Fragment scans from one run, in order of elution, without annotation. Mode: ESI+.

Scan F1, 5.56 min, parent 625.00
84.9599 = 254;
139.0405 = 136;
199.1377 = 142;
201.0481 = 276;
226.1601 = 235;
228.1750 = 220;
230.1902 = 151;
238.1591 = 179;
242.1907 = 146;
252.1755 = 144;
279.0939 = 290;
289.1058 = 189;
447.2565 = 1000;
448.2606 = 184;
475.2515 = 140;
503.2980 = 307;
589.3184 = 405;
603.3891 = 196

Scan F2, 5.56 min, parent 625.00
84.9601 = 172;
201.0479 = 167;
224.1440 = 110;
226.1601 = 169;
228.1756 = 151;
230.1905 = 100;
238.1596 = 144;
242.1915 = 104;
252.1755 = 92;
279.0940 = 172;
289.1038 = 90;
431.2254 = 165;
447.2566 = 1000;
448.2604 = 196;
503.2977 = 133;
535.2883 = 96;
589.3189 = 284;
603.3889 = 107

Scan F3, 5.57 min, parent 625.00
84.9600 = 196;
91.0551 = 101;
201.0470 = 164;
224.1441 = 141;
226.1590 = 168;
228.1750 = 125;
238.1591 = 148;
252.1743 = 112;
279.0944 = 192;
290.1742 = 120;
357.2042 = 95;
431.2253 = 288;
447.2565 = 1000;
448.2596 = 205;
481.2716 = 130;
503.2968 = 116;
535.2882 = 116;
589.3192 = 330

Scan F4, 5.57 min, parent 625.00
84.9598 = 296;
201.0478 = 285;
224.1428 = 189;
228.1751 = 224;
238.1597 = 253;
240.1751 = 202;
279.0932 = 306;
290.1724 = 170;
316.1914 = 191;
398.2182 = 195;
431.2255 = 546;
447.2568 = 1000;
448.2614 = 189;
481.2744 = 242;
535.2874 = 182;
538.2968 = 183;
589.3194 = 540;
590.3224 = 160

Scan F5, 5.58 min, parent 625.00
84.9599 = 513;
201.0473 = 469;
228.1747 = 474;
238.1593 = 427;
240.1751 = 516;
279.0943 = 496;
316.1913 = 370;
345.1322 = 315;
349.1985 = 279;
398.2191 = 503;
431.2249 = 963;
447.2560 = 750;
481.2736 = 391;
535.2877 = 416;
538.2956 = 800;
538.7966 = 370;
589.3187 = 1000;
590.3242 = 279

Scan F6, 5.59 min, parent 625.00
84.9603 = 324;
112.1125 = 192;
133.0876 = 249;
201.0474 = 301;
228.1750 = 340;
238.1597 = 310;
240.1746 = 530;
279.0940 = 299;
398.2191 = 282;
431.2255 = 505;
447.2569 = 208;
448.3067 = 224;
481.2745 = 188;
535.2893 = 249;
538.2951 = 1000;
538.7975 = 482;
539.2975 = 193;
589.3188 = 618

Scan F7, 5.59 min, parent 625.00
84.9598 = 172;
133.0871 = 143;
201.0474 = 179;
228.1743 = 222;
238.1590 = 183;
240.1752 = 421;
279.0938 = 176;
328.1912 = 174;
398.2182 = 131;
431.2251 = 207;
448.3051 = 115;
481.2761 = 111;
535.2877 = 153;
538.2955 = 1000;
538.7966 = 467;
539.2971 = 169;
545.2852 = 121;
589.3195 = 378

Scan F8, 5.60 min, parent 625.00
84.9602 = 183;
115.0543 = 170;
127.0543 = 139;
133.0873 = 146;
201.0474 = 195;
228.1754 = 215;
238.1596 = 270;
240.1754 = 508;
279.0939 = 218;
328.1911 = 380;
329.1923 = 296;
431.2250 = 144;
535.2902 = 171;
538.2957 = 1000;
538.7971 = 513;
539.2974 = 178;
589.3190 = 304;
609.3450 = 164

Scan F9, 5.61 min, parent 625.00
84.9601 = 243;
115.0540 = 264;
127.0544 = 309;
201.0477 = 231;
228.1747 = 224;
238.1594 = 538;
240.1752 = 678;
279.0945 = 216;
328.1909 = 678;
329.1935 = 991;
477.2612 = 180;
535.2870 = 188;
538.2954 = 1000;
538.7964 = 477;
539.2977 = 177;
545.2853 = 198;
589.3190 = 354;
609.3461 = 303

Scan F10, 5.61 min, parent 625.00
84.9601 = 149;
91.0545 = 118;
115.0542 = 206;
127.0536 = 246;
201.0480 = 126;
228.1753 = 121;
238.1595 = 411;
240.1753 = 393;
279.0937 = 149;
328.1912 = 449;
329.1936 = 1000;
330.1972 = 157;
477.2605 = 128;
538.2955 = 340;
538.7974 = 147;
545.2862 = 112;
589.3196 = 233;
609.3445 = 138

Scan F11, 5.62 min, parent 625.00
84.9601 = 131;
91.0547 = 105;
115.0545 = 197;
127.0541 = 207;
173.0589 = 107;
201.0476 = 121;
226.1589 = 87;
228.1743 = 80;
238.1594 = 354;
240.1748 = 290;
279.0938 = 141;
328.1913 = 290;
329.1932 = 1000;
330.1966 = 164;
427.1953 = 95;
477.2600 = 100;
538.2960 = 107;
589.3203 = 209

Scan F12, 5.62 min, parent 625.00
84.9599 = 171;
91.0549 = 122;
115.0544 = 224;
123.0444 = 142;
127.0538 = 215;
173.0595 = 124;
201.0477 = 164;
226.1591 = 108;
238.1589 = 339;
240.1746 = 313;
279.0928 = 192;
328.1908 = 214;
329.1934 = 1000;
330.1972 = 162;
398.2198 = 100;
427.1937 = 99;
483.2720 = 142;
589.3183 = 311

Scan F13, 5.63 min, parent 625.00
84.9599 = 350;
91.0544 = 208;
105.0706 = 176;
115.0546 = 317;
123.0445 = 383;
127.0537 = 282;
173.0590 = 190;
201.0481 = 346;
238.1597 = 411;
240.1749 = 579;
279.0944 = 387;
328.1910 = 179;
329.1935 = 1000;
398.2201 = 262;
427.1944 = 180;
483.2716 = 310;
589.3192 = 699;
590.3226 = 188

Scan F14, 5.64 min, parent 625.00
84.9603 = 511;
91.0547 = 308;
115.0541 = 354;
123.0442 = 735;
201.0475 = 486;
211.0969 = 305;
224.1425 = 275;
226.1592 = 331;
238.1594 = 419;
240.1744 = 750;
279.0928 = 543;
329.1930 = 619;
357.2025 = 416;
398.2173 = 377;
427.1960 = 353;
483.2715 = 447;
589.3189 = 1000;
590.3222 = 285

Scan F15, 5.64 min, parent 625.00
84.9603 = 580;
91.0545 = 304;
115.0546 = 338;
123.0439 = 844;
193.0490 = 359;
201.0480 = 571;
208.1125 = 867;
211.0973 = 386;
226.1602 = 355;
238.1597 = 383;
240.1749 = 801;
279.0927 = 532;
338.2108 = 720;
357.2037 = 791;
398.2202 = 362;
427.1941 = 397;
483.2723 = 364;
589.3183 = 1000

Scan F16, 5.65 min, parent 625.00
84.9603 = 231;
91.0549 = 144;
115.0546 = 144;
123.0450 = 330;
193.0508 = 179;
193.0878 = 205;
201.0475 = 241;
208.1126 = 1000;
209.1164 = 240;
222.1288 = 175;
226.1599 = 155;
240.1752 = 341;
279.0938 = 213;
338.2118 = 637;
357.2038 = 455;
373.1986 = 158;
589.3195 = 460;
597.2531 = 150

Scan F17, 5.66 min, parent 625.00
84.9603 = 120;
123.0441 = 96;
165.0701 = 94;
193.0502 = 94;
193.0882 = 177;
201.0477 = 108;
207.1039 = 95;
208.1125 = 1000;
209.1164 = 220;
222.1279 = 194;
240.1748 = 185;
279.0940 = 107;
338.2115 = 390;
357.2036 = 282;
373.1986 = 131;
560.3084 = 104;
589.3191 = 329;
590.3231 = 94

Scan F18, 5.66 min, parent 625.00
84.9600 = 73;
165.0702 = 92;
193.0885 = 162;
201.0482 = 77;
203.1071 = 63;
207.1040 = 88;
208.1125 = 1000;
209.1160 = 185;
222.1279 = 207;
240.1747 = 106;
279.0927 = 65;
338.2115 = 212;
357.2041 = 189;
373.1987 = 131;
560.3090 = 139;
560.8112 = 70;
589.3194 = 287;
590.3222 = 75

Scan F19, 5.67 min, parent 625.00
84.9600 = 52;
165.0701 = 94;
192.0806 = 50;
193.0885 = 149;
203.1068 = 58;
207.1043 = 95;
208.1124 = 1000;
209.1159 = 172;
222.1280 = 207;
240.1754 = 78;
287.0896 = 62;
338.2112 = 97;
357.2036 = 159;
373.1981 = 144;
560.3077 = 212;
560.8104 = 106;
589.3192 = 254;
590.3226 = 70

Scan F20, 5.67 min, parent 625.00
84.9602 = 60;
165.0697 = 91;
193.0885 = 158;
203.1067 = 59;
207.1044 = 88;
208.1124 = 1000;
209.1157 = 176;
222.1281 = 217;
240.1743 = 64;
287.0902 = 53;
357.2035 = 150;
373.1981 = 149;
439.1939 = 54;
560.3082 = 279;
560.8102 = 148;
561.3122 = 54;
589.3189 = 203;
590.3228 = 58

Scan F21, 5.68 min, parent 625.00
165.0696 = 94;
193.0883 = 150;
207.1048 = 81;
208.1126 = 1000;
209.1166 = 170;
222.1282 = 203;
226.1593 = 66;
240.1758 = 69;
279.0944 = 68;
357.2039 = 138;
373.1982 = 142;
420.2316 = 75;
427.1958 = 72;
439.1934 = 70;
491.2821 = 123;
560.3088 = 283;
560.8106 = 141;
589.3191 = 196

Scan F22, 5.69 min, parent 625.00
84.9598 = 105;
165.0703 = 103;
193.0891 = 163;
201.0475 = 99;
208.1125 = 1000;
209.1164 = 159;
222.1280 = 206;
226.1591 = 104;
240.1748 = 102;
357.2040 = 147;
373.1978 = 125;
420.2329 = 112;
427.1957 = 146;
475.2536 = 103;
491.2819 = 380;
560.3082 = 271;
560.8108 = 132;
589.3194 = 246

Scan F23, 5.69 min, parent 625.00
84.9602 = 192;
193.0884 = 180;
201.0474 = 183;
208.1123 = 1000;
209.1164 = 165;
222.1277 = 187;
226.1602 = 174;
240.1755 = 221;
279.0932 = 190;
325.1256 = 168;
357.2038 = 175;
427.1958 = 255;
475.2507 = 184;
491.2820 = 952;
492.2858 = 203;
527.3338 = 271;
560.3071 = 219;
589.3192 = 359

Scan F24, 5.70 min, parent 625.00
84.9599 = 232;
201.0482 = 248;
208.1125 = 631;
222.1276 = 146;
226.1595 = 211;
228.1743 = 151;
238.1595 = 157;
240.1746 = 370;
279.0932 = 236;
325.1248 = 155;
417.1949 = 154;
427.1944 = 225;
469.1116 = 151;
475.2514 = 242;
491.2819 = 1000;
492.2863 = 221;
527.3341 = 387;
589.3192 = 347

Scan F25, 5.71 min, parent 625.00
84.9599 = 359;
91.0546 = 201;
201.0478 = 370;
208.1123 = 542;
226.1590 = 302;
237.0782 = 219;
238.1601 = 249;
240.1750 = 839;
242.1903 = 190;
252.1761 = 208;
279.0939 = 375;
362.1872 = 248;
427.1963 = 217;
469.1114 = 271;
475.2523 = 444;
491.2816 = 1000;
527.3340 = 486;
589.3191 = 465

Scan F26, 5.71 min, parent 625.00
84.9602 = 354;
115.0542 = 209;
201.0468 = 306;
208.1122 = 353;
210.1281 = 193;
226.1604 = 256;
238.1592 = 251;
240.1754 = 1000;
241.1770 = 193;
242.1904 = 204;
244.2070 = 205;
279.0929 = 319;
362.1868 = 334;
469.1100 = 215;
475.2514 = 420;
491.2811 = 373;
527.3351 = 249;
589.3200 = 360

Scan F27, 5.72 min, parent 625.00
84.9597 = 343;
91.0544 = 208;
115.0544 = 196;
201.0478 = 304;
208.1124 = 253;
210.1281 = 220;
226.1587 = 225;
238.1584 = 219;
240.1754 = 1000;
241.1780 = 192;
244.2064 = 222;
252.1757 = 205;
279.0938 = 353;
308.1852 = 206;
362.1865 = 330;
420.2318 = 245;
475.2516 = 457;
589.3182 = 365

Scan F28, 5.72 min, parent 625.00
84.9602 = 408;
115.0543 = 263;
127.0537 = 286;
201.0483 = 414;
210.1282 = 280;
226.1591 = 228;
238.1593 = 245;
240.1753 = 1000;
244.2063 = 265;
249.1125 = 409;
252.1756 = 249;
279.0939 = 407;
308.1871 = 371;
362.1873 = 244;
420.2319 = 428;
427.1968 = 270;
475.2515 = 524;
589.3177 = 484

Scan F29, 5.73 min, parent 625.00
84.9599 = 437;
115.0542 = 302;
127.0534 = 241;
201.0475 = 392;
210.1271 = 280;
226.1590 = 249;
240.1750 = 1000;
244.2064 = 283;
249.1124 = 787;
252.1752 = 320;
279.0928 = 379;
308.1870 = 458;
420.2325 = 595;
427.1957 = 572;
469.3305 = 389;
475.2514 = 643;
582.3231 = 286;
589.3171 = 512

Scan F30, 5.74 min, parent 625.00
84.9599 = 381;
115.0547 = 276;
201.0479 = 368;
210.1275 = 254;
240.1756 = 835;
249.1125 = 1000;
252.1753 = 385;
279.0944 = 397;
308.1859 = 297;
327.1947 = 258;
420.2321 = 464;
427.1955 = 797;
469.3301 = 410;
475.2508 = 636;
527.2784 = 393;
582.3204 = 688;
582.8226 = 372;
589.3158 = 442

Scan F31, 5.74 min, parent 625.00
84.9604 = 317;
133.0867 = 226;
201.0474 = 332;
240.1749 = 612;
249.1122 = 750;
252.1747 = 312;
279.0930 = 296;
290.1727 = 222;
327.1930 = 284;
420.2329 = 267;
427.1950 = 638;
469.3306 = 288;
475.2513 = 458;
527.2788 = 436;
582.3209 = 1000;
582.8234 = 524;
583.3234 = 204;
589.3167 = 285

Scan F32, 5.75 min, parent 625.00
84.9601 = 216;
133.0872 = 157;
201.0479 = 229;
240.1751 = 485;
249.1121 = 473;
252.1753 = 229;
279.0941 = 233;
290.1727 = 193;
327.1939 = 191;
427.1958 = 379;
469.3303 = 147;
475.2527 = 297;
527.2792 = 349;
582.3215 = 1000;
582.8231 = 521;
583.3242 = 216;
589.3156 = 218;
590.3120 = 172

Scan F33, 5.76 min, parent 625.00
84.9601 = 267;
115.0544 = 224;
138.0920 = 287;
201.0474 = 270;
210.1280 = 229;
226.1603 = 208;
240.1747 = 655;
249.1129 = 373;
252.1751 = 319;
278.1734 = 287;
279.0944 = 251;
290.1736 = 253;
427.1960 = 263;
475.2522 = 250;
527.2800 = 390;
582.3215 = 1000;
582.8231 = 504;
589.3156 = 312

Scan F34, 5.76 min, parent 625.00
84.9597 = 377;
115.0548 = 338;
138.0916 = 582;
201.0472 = 447;
210.1270 = 351;
224.1433 = 312;
226.1607 = 386;
240.1755 = 1000;
244.2058 = 318;
252.1756 = 434;
278.1732 = 566;
279.0942 = 429;
315.1779 = 391;
442.2460 = 309;
527.2794 = 402;
582.3203 = 835;
582.8245 = 432;
589.3140 = 473

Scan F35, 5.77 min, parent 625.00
84.9602 = 434;
115.0547 = 335;
138.0920 = 563;
173.0563 = 354;
201.0477 = 428;
210.1278 = 358;
224.1433 = 365;
226.1602 = 388;
240.1754 = 1000;
244.2063 = 304;
252.1745 = 463;
278.1735 = 567;
279.0947 = 432;
315.1783 = 446;
373.2178 = 402;
442.2454 = 438;
582.3219 = 384;
589.3153 = 365

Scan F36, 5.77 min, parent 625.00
84.9600 = 280;
115.0547 = 229;
138.0920 = 272;
201.0477 = 279;
210.1279 = 231;
224.1440 = 275;
226.1595 = 235;
240.1754 = 709;
244.2068 = 207;
252.1749 = 294;
278.1731 = 243;
279.0945 = 266;
315.1788 = 349;
373.2195 = 1000;
439.1955 = 233;
442.2460 = 328;
475.2517 = 224;
589.3176 = 217

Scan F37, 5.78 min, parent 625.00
84.9602 = 119;
115.0551 = 81;
201.0476 = 102;
210.1279 = 85;
224.1439 = 101;
226.1599 = 108;
238.1598 = 77;
240.1748 = 261;
244.2074 = 98;
252.1752 = 104;
279.0937 = 89;
315.1788 = 167;
373.2198 = 1000;
374.2239 = 186;
389.1931 = 117;
439.1939 = 71;
442.2464 = 92;
475.2510 = 112

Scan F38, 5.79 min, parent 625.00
84.9598 = 79;
115.0545 = 59;
201.0477 = 71;
208.1125 = 46;
224.1435 = 64;
226.1586 = 55;
238.1598 = 60;
240.1750 = 150;
244.2058 = 70;
252.1756 = 69;
279.0941 = 72;
315.1784 = 106;
367.1514 = 72;
373.2197 = 1000;
374.2227 = 171;
389.1936 = 83;
475.2517 = 71;
527.2795 = 45

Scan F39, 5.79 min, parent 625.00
84.9601 = 68;
115.0545 = 63;
173.0537 = 57;
201.0479 = 79;
224.1440 = 66;
238.1599 = 74;
240.1754 = 119;
244.2062 = 84;
252.1759 = 56;
279.0941 = 70;
315.1787 = 93;
345.1693 = 51;
367.1514 = 148;
373.2197 = 1000;
374.2238 = 180;
382.2030 = 56;
389.1928 = 95;
475.2517 = 72

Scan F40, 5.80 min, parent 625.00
84.9601 = 120;
115.0539 = 107;
127.0544 = 117;
201.0480 = 118;
222.1275 = 115;
224.1439 = 99;
238.1599 = 110;
240.1754 = 174;
244.2059 = 143;
279.0949 = 113;
315.1788 = 134;
345.1696 = 116;
367.1521 = 427;
373.2203 = 1000;
374.2231 = 177;
389.1938 = 136;
475.2532 = 104;
535.3085 = 181

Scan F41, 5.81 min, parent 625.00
84.9604 = 185;
115.0543 = 180;
127.0544 = 196;
201.0482 = 168;
222.1282 = 486;
238.1594 = 149;
240.1757 = 288;
244.2066 = 283;
279.0936 = 159;
315.1786 = 162;
345.1699 = 289;
367.1523 = 1000;
368.1555 = 189;
373.2197 = 761;
389.1939 = 166;
475.2519 = 158;
535.3083 = 604;
604.3358 = 240

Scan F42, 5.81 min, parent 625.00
84.9600 = 166;
115.0547 = 150;
221.1277 = 149;
222.1284 = 817;
223.1323 = 178;
240.1754 = 294;
244.2065 = 241;
279.0938 = 151;
303.2065 = 153;
345.1697 = 259;
367.1518 = 1000;
368.1556 = 202;
373.2188 = 247;
442.2458 = 180;
535.3087 = 749;
536.3121 = 171;
604.3352 = 443;
604.8372 = 237

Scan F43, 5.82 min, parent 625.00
84.9602 = 153;
201.0476 = 130;
207.1045 = 138;
221.1271 = 162;
222.1284 = 1000;
223.1320 = 217;
240.1756 = 267;
244.2066 = 220;
303.2067 = 155;
345.1704 = 192;
367.1523 = 732;
368.1556 = 140;
442.2464 = 234;
535.3083 = 578;
536.3127 = 146;
604.3355 = 537;
604.8370 = 296;
605.3385 = 140

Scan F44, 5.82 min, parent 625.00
84.9600 = 138;
133.0877 = 106;
201.0479 = 127;
207.1040 = 145;
221.1275 = 119;
222.1283 = 1000;
223.1331 = 220;
240.1752 = 257;
244.2066 = 270;
252.1752 = 109;
279.0941 = 134;
303.2067 = 116;
367.1523 = 407;
442.2464 = 244;
513.1378 = 132;
535.3080 = 319;
604.3350 = 483;
604.8363 = 235

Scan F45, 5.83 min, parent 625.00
84.9600 = 174;
201.0472 = 160;
207.1042 = 136;
222.1282 = 1000;
223.1324 = 191;
240.1754 = 376;
244.2064 = 466;
246.2434 = 422;
252.1754 = 156;
279.0943 = 162;
367.1522 = 227;
439.2291 = 142;
442.2462 = 259;
513.1381 = 190;
519.2788 = 162;
535.3079 = 201;
604.3350 = 354;
604.8364 = 189

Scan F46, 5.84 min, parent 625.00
84.9600 = 187;
177.0505 = 169;
201.0483 = 193;
221.0746 = 250;
222.1281 = 699;
223.1324 = 171;
228.2334 = 143;
240.1749 = 460;
244.2069 = 611;
246.2435 = 1000;
247.2470 = 160;
252.1747 = 168;
279.0946 = 186;
439.2292 = 126;
442.2457 = 220;
513.1371 = 198;
519.2769 = 251;
604.3348 = 193

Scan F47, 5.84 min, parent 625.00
84.9601 = 135;
150.0373 = 113;
151.0625 = 87;
173.0564 = 97;
177.0492 = 251;
201.0474 = 132;
221.0747 = 409;
222.1276 = 250;
228.2330 = 151;
240.1750 = 334;
244.2068 = 385;
246.2431 = 1000;
247.2463 = 147;
252.1748 = 127;
275.1648 = 87;
279.0937 = 129;
519.2773 = 210;
521.2563 = 107

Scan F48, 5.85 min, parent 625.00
84.9599 = 150;
109.0110 = 120;
136.0221 = 162;
150.0378 = 229;
177.0487 = 474;
201.0473 = 130;
221.0749 = 763;
222.1277 = 149;
228.2325 = 143;
240.1750 = 343;
244.2065 = 321;
246.2432 = 1000;
247.2460 = 150;
252.1757 = 142;
275.1650 = 117;
279.0938 = 142;
519.2781 = 238;
521.2548 = 142

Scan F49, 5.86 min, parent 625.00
84.9606 = 146;
109.0112 = 156;
136.0222 = 238;
150.0374 = 312;
177.0490 = 621;
201.0480 = 145;
221.0751 = 1000;
222.0779 = 127;
240.1751 = 289;
244.2069 = 237;
246.2435 = 668;
252.1746 = 152;
279.0943 = 148;
318.2431 = 110;
464.2581 = 137;
481.2573 = 166;
519.2775 = 219;
521.2573 = 119

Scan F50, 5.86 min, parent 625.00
84.9604 = 128;
109.0113 = 161;
136.0222 = 226;
150.0376 = 302;
177.0487 = 604;
201.0476 = 126;
221.0748 = 1000;
222.0772 = 127;
234.1284 = 123;
240.1752 = 212;
244.2065 = 172;
246.2433 = 300;
252.1751 = 142;
279.0941 = 142;
300.2323 = 155;
318.2433 = 173;
481.2580 = 169;
519.2779 = 204

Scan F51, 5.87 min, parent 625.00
84.9601 = 150;
109.0111 = 146;
136.0224 = 219;
150.0374 = 294;
177.0489 = 577;
201.0479 = 160;
221.0749 = 1000;
228.1747 = 185;
238.1591 = 139;
240.1748 = 243;
244.2070 = 217;
246.2429 = 169;
252.1758 = 166;
279.0938 = 148;
300.2332 = 189;
318.2430 = 216;
481.2575 = 146;
519.2766 = 294

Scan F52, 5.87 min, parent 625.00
84.9600 = 256;
136.0224 = 207;
150.0376 = 306;
177.0492 = 626;
199.1369 = 184;
201.0474 = 249;
221.0750 = 1000;
228.1748 = 416;
238.1599 = 275;
240.1753 = 582;
244.2061 = 339;
252.1746 = 234;
256.2068 = 202;
279.0941 = 235;
300.2326 = 197;
318.2441 = 244;
481.2592 = 182;
519.2775 = 643

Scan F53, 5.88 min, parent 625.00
84.9601 = 366;
133.0881 = 207;
177.0502 = 433;
199.1366 = 232;
201.0474 = 317;
210.1281 = 252;
221.0751 = 690;
222.1288 = 356;
228.1754 = 522;
238.1593 = 298;
240.1751 = 1000;
241.1796 = 206;
244.2067 = 436;
252.1751 = 312;
256.2062 = 266;
279.0940 = 332;
469.3317 = 198;
519.2786 = 897

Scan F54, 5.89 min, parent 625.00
84.9601 = 271;
133.0882 = 211;
201.0482 = 271;
210.1283 = 198;
221.0747 = 232;
222.1287 = 313;
228.1752 = 341;
238.1591 = 184;
240.1759 = 1000;
241.1774 = 210;
244.2067 = 383;
246.1321 = 177;
252.1759 = 249;
256.2069 = 214;
279.0938 = 273;
316.2287 = 175;
396.2537 = 219;
519.2786 = 699

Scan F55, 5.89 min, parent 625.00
84.9600 = 292;
133.0874 = 185;
201.0476 = 307;
222.1280 = 305;
228.1760 = 205;
240.1755 = 1000;
241.1775 = 224;
244.2074 = 363;
246.1317 = 263;
252.1756 = 256;
256.2068 = 232;
279.0948 = 278;
288.1970 = 346;
396.2538 = 391;
414.2643 = 225;
464.2596 = 256;
475.2545 = 179;
519.2771 = 582

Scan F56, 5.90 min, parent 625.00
84.9604 = 383;
133.0878 = 224;
201.0474 = 368;
222.1286 = 291;
240.1750 = 1000;
241.1774 = 266;
242.1906 = 202;
244.2064 = 430;
246.1317 = 358;
252.1760 = 350;
256.2061 = 271;
279.0930 = 384;
288.1963 = 923;
396.2533 = 516;
414.2637 = 328;
464.2583 = 522;
519.2792 = 576;
533.2580 = 196

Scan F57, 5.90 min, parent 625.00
84.9597 = 261;
201.0475 = 230;
222.1270 = 152;
240.1751 = 562;
244.2058 = 273;
246.1312 = 186;
252.1751 = 190;
256.2064 = 194;
270.1860 = 187;
279.0932 = 204;
288.1957 = 1000;
289.1993 = 192;
396.2534 = 261;
414.2641 = 203;
464.2592 = 469;
464.7599 = 201;
519.2780 = 290;
579.3344 = 209

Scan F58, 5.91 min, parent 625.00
84.9601 = 228;
201.0477 = 206;
238.1591 = 135;
240.1752 = 444;
244.2062 = 250;
252.1757 = 169;
256.2070 = 178;
270.1866 = 179;
279.0935 = 209;
288.1966 = 1000;
289.1995 = 190;
396.2537 = 130;
417.2460 = 386;
464.2598 = 450;
464.7615 = 190;
519.2786 = 194;
579.3356 = 507;
580.3391 = 137

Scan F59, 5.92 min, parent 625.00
84.9599 = 170;
201.0473 = 150;
238.1593 = 123;
240.1747 = 292;
244.2070 = 205;
252.1750 = 141;
256.2076 = 142;
279.0944 = 164;
288.1964 = 542;
289.1985 = 115;
417.2461 = 1000;
418.2500 = 199;
454.2438 = 113;
464.2594 = 257;
491.2645 = 120;
519.2795 = 164;
579.3356 = 625;
580.3384 = 161

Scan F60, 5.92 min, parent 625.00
84.9602 = 76;
201.0472 = 76;
219.1746 = 57;
238.1600 = 60;
240.1755 = 137;
244.2067 = 100;
252.1751 = 76;
256.2062 = 60;
279.0937 = 75;
288.1962 = 144;
370.2012 = 110;
417.2464 = 1000;
418.2493 = 197;
464.2576 = 75;
491.2656 = 57;
519.2787 = 91;
579.3347 = 294;
580.3387 = 71

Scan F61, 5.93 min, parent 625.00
84.9599 = 61;
183.1385 = 41;
201.0479 = 58;
219.1751 = 43;
238.1596 = 42;
240.1758 = 104;
244.2063 = 73;
252.1756 = 63;
256.2068 = 59;
279.0936 = 51;
288.1963 = 48;
370.2017 = 176;
371.2016 = 52;
417.2463 = 1000;
418.2496 = 190;
519.2778 = 79;
579.3356 = 146;
580.3391 = 39

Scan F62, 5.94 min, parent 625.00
84.9604 = 70;
201.0473 = 68;
238.1597 = 48;
240.1750 = 118;
244.2059 = 81;
252.1753 = 69;
254.1912 = 51;
256.2063 = 71;
279.0936 = 77;
341.2089 = 52;
370.2017 = 292;
371.1999 = 92;
417.2460 = 1000;
418.2491 = 204;
486.2733 = 51;
519.2770 = 99;
557.1635 = 68;
579.3344 = 94

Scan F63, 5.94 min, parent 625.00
84.9599 = 107;
201.0479 = 122;
238.1597 = 73;
240.1756 = 181;
244.2058 = 134;
252.1750 = 136;
254.1908 = 115;
256.2063 = 121;
279.0936 = 121;
341.2099 = 123;
369.1536 = 72;
370.2015 = 398;
371.1967 = 157;
417.2458 = 1000;
418.2484 = 175;
491.2602 = 90;
519.2786 = 188;
557.1641 = 178

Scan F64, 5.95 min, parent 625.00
84.9599 = 262;
201.0474 = 240;
240.1754 = 398;
244.2062 = 372;
252.1754 = 315;
254.1909 = 380;
256.2062 = 285;
279.0954 = 263;
341.2080 = 289;
370.2020 = 633;
371.2003 = 194;
417.2458 = 1000;
418.2490 = 195;
475.2510 = 161;
491.2631 = 213;
501.2877 = 171;
519.2776 = 422;
557.1623 = 554

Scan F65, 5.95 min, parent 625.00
84.9600 = 427;
201.0472 = 442;
240.1749 = 625;
244.2068 = 574;
252.1751 = 427;
254.1909 = 643;
256.2060 = 442;
279.0934 = 427;
341.2081 = 327;
357.2014 = 344;
370.2017 = 456;
371.1873 = 444;
417.2457 = 574;
475.2527 = 298;
491.2616 = 267;
519.2784 = 608;
557.1636 = 1000;
558.1662 = 249

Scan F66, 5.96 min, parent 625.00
84.9602 = 550;
91.0552 = 446;
133.0875 = 291;
201.0469 = 521;
240.1754 = 903;
244.2060 = 755;
252.1757 = 544;
254.1910 = 897;
256.2059 = 538;
279.0931 = 549;
357.2036 = 515;
367.1527 = 356;
371.1847 = 530;
475.2505 = 430;
501.2902 = 287;
519.2774 = 582;
557.1631 = 1000;
563.3039 = 316

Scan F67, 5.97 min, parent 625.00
84.9600 = 535;
91.0549 = 601;
201.0478 = 538;
208.1126 = 322;
240.1755 = 1000;
244.2068 = 810;
252.1755 = 575;
254.1907 = 913;
256.2066 = 569;
271.2064 = 327;
279.0935 = 528;
357.2027 = 470;
367.1530 = 441;
371.1848 = 527;
475.2508 = 336;
519.2780 = 411;
557.1639 = 570;
563.3037 = 483

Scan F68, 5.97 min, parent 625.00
84.9599 = 418;
91.0546 = 556;
201.0471 = 407;
208.1129 = 406;
240.1752 = 841;
244.2064 = 633;
252.1749 = 549;
254.1910 = 632;
256.2054 = 486;
258.2224 = 325;
271.2061 = 285;
279.0926 = 400;
354.2069 = 1000;
367.1521 = 310;
371.1825 = 324;
486.2721 = 354;
513.1384 = 345;
563.3040 = 586

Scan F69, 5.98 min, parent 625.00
84.9604 = 154;
91.0549 = 176;
201.0475 = 143;
208.1124 = 165;
240.1752 = 238;
244.2060 = 184;
252.1758 = 182;
254.1913 = 157;
256.2069 = 152;
258.2220 = 95;
279.0939 = 136;
354.2066 = 1000;
355.2096 = 235;
366.2251 = 160;
369.1522 = 108;
486.2723 = 178;
513.1372 = 123;
563.3036 = 214

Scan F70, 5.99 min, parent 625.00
84.9602 = 67;
91.0541 = 64;
201.0476 = 66;
208.1119 = 74;
240.1751 = 99;
244.2062 = 95;
252.1760 = 95;
254.1905 = 56;
256.2068 = 76;
279.0946 = 66;
354.2067 = 1000;
355.2100 = 234;
366.2245 = 133;
369.1543 = 56;
375.2145 = 52;
389.2499 = 63;
486.2716 = 123;
563.3038 = 108

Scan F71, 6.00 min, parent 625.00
84.9602 = 91;
201.0470 = 78;
228.1746 = 68;
240.1742 = 73;
244.2067 = 123;
252.1745 = 131;
254.1908 = 136;
256.2061 = 92;
279.0938 = 85;
354.2063 = 1000;
355.2096 = 235;
375.2136 = 100;
389.2505 = 146;
441.2102 = 80;
483.2709 = 125;
486.2720 = 96;
519.2786 = 110;
563.3050 = 187

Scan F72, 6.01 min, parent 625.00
84.9601 = 161;
201.0468 = 145;
238.1591 = 135;
240.1752 = 140;
244.2063 = 226;
252.1756 = 254;
254.1906 = 281;
256.2071 = 169;
279.0946 = 142;
288.1967 = 143;
354.2067 = 1000;
355.2102 = 234;
389.2512 = 334;
441.2110 = 245;
483.2719 = 375;
519.2791 = 208;
563.3041 = 475;
623.3607 = 256

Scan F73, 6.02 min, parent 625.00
84.9600 = 333;
201.0473 = 297;
238.1597 = 288;
240.1748 = 297;
244.2066 = 378;
252.1754 = 439;
254.1915 = 507;
256.2060 = 297;
279.0942 = 304;
288.1965 = 620;
291.1573 = 383;
354.2068 = 855;
389.2502 = 733;
441.2109 = 576;
483.2723 = 812;
519.2794 = 323;
563.3041 = 1000;
623.3610 = 922

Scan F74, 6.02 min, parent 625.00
84.9599 = 314;
201.0477 = 261;
240.1747 = 277;
244.2063 = 364;
252.1753 = 389;
254.1903 = 365;
256.2059 = 281;
279.0930 = 267;
288.1960 = 894;
291.1571 = 534;
310.1788 = 244;
354.2059 = 307;
389.2503 = 878;
441.2104 = 580;
483.2717 = 708;
519.2781 = 246;
563.3038 = 894;
623.3607 = 1000

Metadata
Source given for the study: cover crops
Material: root exudate
Setting: hydroponic
Method: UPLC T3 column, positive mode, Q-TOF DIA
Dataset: CoverCrop RootExudates LCMS/MS DIA
Tags: cover crops, root exudates
